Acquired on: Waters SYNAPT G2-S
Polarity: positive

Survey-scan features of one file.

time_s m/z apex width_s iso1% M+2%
1241 459.308 4.6e2 44 - -
1241 366.408 3.7e2 41 - -
1245 213.240 5.3e2 57 - -
1245 175.146 5.1e2 24 - -
1245 570.596 4.4e2 66 - -
1245 685.445 3.7e2 41 - -
1250 454.603 7.0e2 130 - -
1250 665.413 6.2e2 82 - -
1250 338.688 5.7e2 139 - -
1250 409.277 5.3e2 42 - -
1250 441.321 4.4e2 52 - -
1250 705.488 3.8e2 54 - -
1253 799.245 3.7e2 52 - -
1253 490.052 3.5e2 29 - -
1253 655.378 3.1e2 37 - -
1253 436.633 3.1e2 32 - -
1258 723.523 6.7e2 45 - -
1258 523.470 6.0e2 99 - -
1258 459.288 4.4e2 41 - -
1258 181.134 4.2e2 66 - -
1258 728.595 4.1e2 24 - -
1258 830.669 3.3e2 29 - -
1262 652.414 5.9e2 25 - -
1262 843.670 5.8e2 32 - -
1262 571.270 5.1e2 44 - -
1262 260.760 4.7e2 136 - -
1262 561.359 4.6e2 52 - -
1262 473.317 4.6e2 45 - -
1262 501.150 3.6e2 66 - -
1265 561.376 5.4e2 78 - -
1265 310.223 4.4e2 42 - -
1265 787.627 3.3e2 24 - -
1270 753.474 5.5e2 90 - -
1270 431.390 5.5e2 32 - -
1270 175.133 4.7e2 69 - -
1270 503.325 4.6e2 20 - -
1270 523.605 4.6e2 24 - -
1274 277.194 4.4e2 25 - -
1274 575.498 4.1e2 58 - -
1274 411.178 4.0e2 37 - -
1274 154.123 3.7e2 54 - -
1278 186.186 5.5e2 41 - -
1278 796.737 5.3e2 54 - -
1278 789.622 5.0e2 46 - -
1278 829.651 5.0e2 44 - -
1278 213.847 4.8e2 144 - -
1278 666.426 3.9e2 24 - -
1278 434.312 3.3e2 41 - -
1282 652.406 6.1e2 34 - -
1282 335.340 5.6e2 164 - -
1282 315.177 5.2e2 42 - -
1282 801.622 4.8e2 24 - -
1282 328.204 3.7e2 36 - -
1282 718.373 3.6e2 42 - -
1287 817.677 6.9e2 25 - -
1287 262.758 6.5e2 304 - -
1287 211.180 6.1e2 303 - -
1287 556.439 6.0e2 81 - -
1287 304.742 5.8e2 46 - -
1287 818.655 5.0e2 32 - -
1287 234.185 4.7e2 53 - -
1287 804.650 4.5e2 37 - -
1287 347.734 2.9e2 32 - -
1290 325.331 4.2e2 34 - -
1290 694.631 3.2e2 57 - -
1290 635.371 3.0e2 32 - -
1294 428.371 6.4e2 103 - -
1294 813.633 5.9e2 66 - -
1294 841.648 5.2e2 74 - -
1294 761.574 4.7e2 70 - -
1294 311.269 4.4e2 57 - -
1294 177.129 3.8e2 25 - -
1294 804.605 3.8e2 32 - -
1299 246.124 6.2e2 61 - -
1299 354.284 6.0e2 140 - -
1299 827.643 5.5e2 29 - -
1299 251.046 5.4e2 188 - -
1299 734.533 5.4e2 29 - -
1299 279.208 4.5e2 29 - -
1299 423.218 3.9e2 42 - -
1299 198.160 3.7e2 58 - -
1302 266.193 6.0e2 57 - -
1302 128.118 5.1e2 83 - -
1302 292.190 4.7e2 74 - -
1302 750.526 4.1e2 32 - -
1302 760.563 4.0e2 29 - -
1302 329.193 3.8e2 37 - -
1307 285.292 5.3e2 57 - -
1307 661.463 4.8e2 98 - -
1307 149.061 4.0e2 34 - -
1307 441.319 3.8e2 25 - -
1311 703.410 6.4e2 78 - -
1311 407.335 6.1e2 95 - -
1311 370.387 5.9e2 103 - -
1311 226.143 5.4e2 49 - -
1311 389.192 5.4e2 66 - -
1311 457.302 5.2e2 98 - -
1311 405.228 4.4e2 32 - -
1311 198.184 4.2e2 29 - -
1311 711.209 4.1e2 102 - -
